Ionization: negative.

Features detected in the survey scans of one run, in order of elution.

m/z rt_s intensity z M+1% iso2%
490.758 566 1.9e1 - - -
176.892 566 1.2e1 - - -
532.670 566 1.2e1 - - -
474.694 566 1.0e1 - - -
366.734 567 2.0e1 - - -
117.922 567 1.7e1 - - -
237.865 567 9.1e0 - - -
309.782 568 1.7e1 - - -
364.712 568 1.6e1 - - -
682.517 568 7.8e0 - - -
136.888 568 7.1e0 - - -
142.894 569 2.5e1 - - -
340.845 569 2.4e1 - - -
192.885 569 1.5e1 - - -
307.777 570 3.7e1 - - -
174.861 570 2.0e1 - - -
260.819 570 1.8e1 - - -
298.786 571 2.5e1 - - -
523.649 571 1.2e1 - - -
180.937 571 9.1e0 - - -
294.791 571 9.1e0 - - -
527.697 572 1.6e1 - - -
186.882 572 1.2e1 - - -
670.566 572 1.0e1 - - -
189.887 572 9.1e0 - - -
150.911 572 5.1e0 - - -
243.857 573 1.7e1 - - -
333.762 573 9.1e0 - - -
144.892 574 3.6e1 - - -
360.722 574 1.9e1 - - -
218.823 574 1.8e1 - - -
357.720 574 8.7e0 - - -
497.704 575 1.0e1 - - -
448.655 575 7.1e0 - - -
368.963 576 3.0e1 - - -
320.741 576 1.9e1 - - -
163.891 576 1.6e1 - - -
402.792 576 1.3e1 - - -
667.536 576 1.1e1 - - -
271.855 578 1.2e1 - - -
112.981 578 1.0e1 - - -
158.933 578 9.1e0 - - -
217.821 579 1.4e1 - - -
510.725 579 9.1e0 - - -
248.932 580 1.4e1 - - -
117.925 580 1.3e1 - - -
493.709 580 1.1e1 - - -
190.883 581 2.9e1 - - -
258.822 581 2.5e1 - - -
102.962 581 1.8e1 - - -
216.822 581 1.7e1 - - -
312.781 581 1.6e1 - - -
180.933 581 1.3e1 - - -
123.965 582 5.1e0 - - -
143.894 583 3.2e1 - - -
204.879 583 2.0e1 - - -
600.639 583 9.1e0 - - -
408.786 583 8.1e0 - - -
270.859 584 3.3e1 - - -
301.781 584 2.7e1 - - -
192.883 584 2.0e1 - - -
444.696 584 1.7e1 - - -
174.890 584 1.5e1 - - -
250.936 584 1.4e1 - - -
237.865 584 1.2e1 - - -
201.887 584 1.0e1 - - -
305.776 585 3.8e1 - - -
234.812 585 8.1e0 - - -
140.895 586 2.9e1 - - -
246.849 586 2.6e1 - - -
298.792 586 2.5e1 - - -
640.600 586 1.3e1 - - -
104.926 586 1.0e1 - - -
234.869 586 1.0e1 - - -
346.832 587 1.7e1 - - -
188.880 587 1.7e1 - - -
446.677 587 1.5e1 - - -
410.754 587 8.1e0 - - -
112.982 588 1.1e1 - - -
100.931 589 2.3e1 - - -
218.820 589 1.8e1 - - -
430.783 589 1.2e1 - - -
528.666 589 9.1e0 - - -
429.790 590 3.0e1 - - -
260.814 590 2.5e1 - - -
217.821 590 1.7e1 - - -
117.921 590 1.6e1 - - -
174.858 591 3.1e1 - - -
429.787 591 2.9e1 - - -
363.712 591 2.1e1 - - -
320.745 591 1.9e1 - - -
564.698 591 1.2e1 - - -
415.738 591 1.0e1 - - -
237.868 591 1.0e1 - - -
144.892 592 3.9e1 - - -
236.866 592 1.7e1 - - -
602.604 592 1.7e1 - - -
204.882 592 1.2e1 - - -
252.851 592 9.2e0 - - -
431.769 592 7.1e0 - - -
296.784 593 2.0e1 - - -
299.782 593 1.4e1 - - -
415.738 593 1.0e1 - - -
606.609 593 7.1e0 - - -
100.928 594 2.6e1 - - -
360.720 594 2.5e1 - - -
557.633 594 1.2e1 - - -
220.824 595 3.0e1 - - -
148.897 595 2.9e1 - - -
271.860 595 1.5e1 - - -
174.891 595 1.5e1 - - -
216.818 595 1.2e1 - - -
377.702 595 6.1e0 - - -
166.885 596 1.8e1 - - -
129.929 596 8.1e0 - - -
239.861 597 1.4e1 - - -
160.928 597 9.7e0 - - -
180.848 598 1.4e1 - - -
532.707 598 1.3e1 - - -
158.932 598 1.3e1 - - -
123.965 598 1.1e1 - - -
258.817 599 1.7e1 - - -
246.927 599 1.4e1 - - -
311.769 599 1.1e1 - - -
302.776 600 3.9e1 - - -
307.776 600 2.4e1 - - -
261.817 600 1.6e1 - - -
564.684 600 1.2e1 - - -
588.584 600 1.0e1 - - -
635.568 600 8.2e0 - - -
457.767 600 8.1e0 - - -
340.850 601 2.5e1 - - -
244.850 601 2.3e1 - - -
117.922 601 1.5e1 - - -
202.886 602 3.8e1 - - -
399.797 602 6.9e0 - - -
174.856 603 2.6e1 - - -
136.886 603 1.7e1 - - -
634.566 603 1.3e1 - - -
192.918 603 9.1e0 - - -
102.932 604 3.2e1 - - -
308.771 604 3.0e1 - - -
364.724 604 1.9e1 - - -
751.534 605 1.1e1 - - -
383.782 605 1.1e1 - - -
621.623 605 9.1e0 - - -
638.706 605 8.1e0 - - -
306.776 606 3.8e1 - - -
303.780 606 2.7e1 - - -
301.775 606 2.2e1 - - -
218.822 606 2.1e1 - - -
496.704 606 1.7e1 - - -
104.927 606 1.4e1 - - -
298.787 607 2.2e1 - - -
189.880 607 1.0e1 - - -
184.883 608 1.9e1 - - -
655.635 608 8.1e0 - - -
206.871 609 1.1e1 - - -
240.857 610 3.1e1 - - -
316.754 610 2.0e1 - - -
709.507 610 6.1e0 - - -
218.827 611 2.7e1 - - -
220.826 611 2.2e1 - - -
245.854 611 1.1e1 - - -
533.695 612 1.9e1 - - -
238.863 612 1.9e1 - - -
204.884 612 1.4e1 - - -
218.818 612 1.3e1 - - -
300.781 613 2.2e1 - - -
401.789 613 1.6e1 - - -
296.785 613 1.4e1 - - -
136.889 613 9.1e0 - - -
219.854 613 8.0e0 - - -
378.703 613 7.3e0 - - -
166.887 614 2.1e1 - - -
264.810 614 1.5e1 - - -
479.685 614 1.4e1 - - -
198.888 614 1.3e1 - - -
303.774 615 2.5e1 - - -
317.753 615 1.6e1 - - -
118.921 615 1.1e1 - - -
143.895 616 2.6e1 - - -
300.859 616 1.7e1 - - -
163.887 616 1.1e1 - - -
176.852 617 2.7e1 - - -
259.821 617 2.1e1 - - -
145.897 617 1.8e1 - - -
188.881 618 1.9e1 - - -
238.859 619 2.2e1 - - -
174.859 620 2.6e1 - - -
174.894 620 1.2e1 - - -
192.886 620 1.1e1 - - -
441.697 620 9.4e0 - - -
346.812 621 1.0e1 - - -
114.931 622 9.1e0 - - -
497.691 622 9.0e0 - - -
344.844 623 2.9e1 - - -
457.769 623 1.8e1 - - -
243.808 623 1.4e1 - - -
723.529 623 1.0e1 - - -
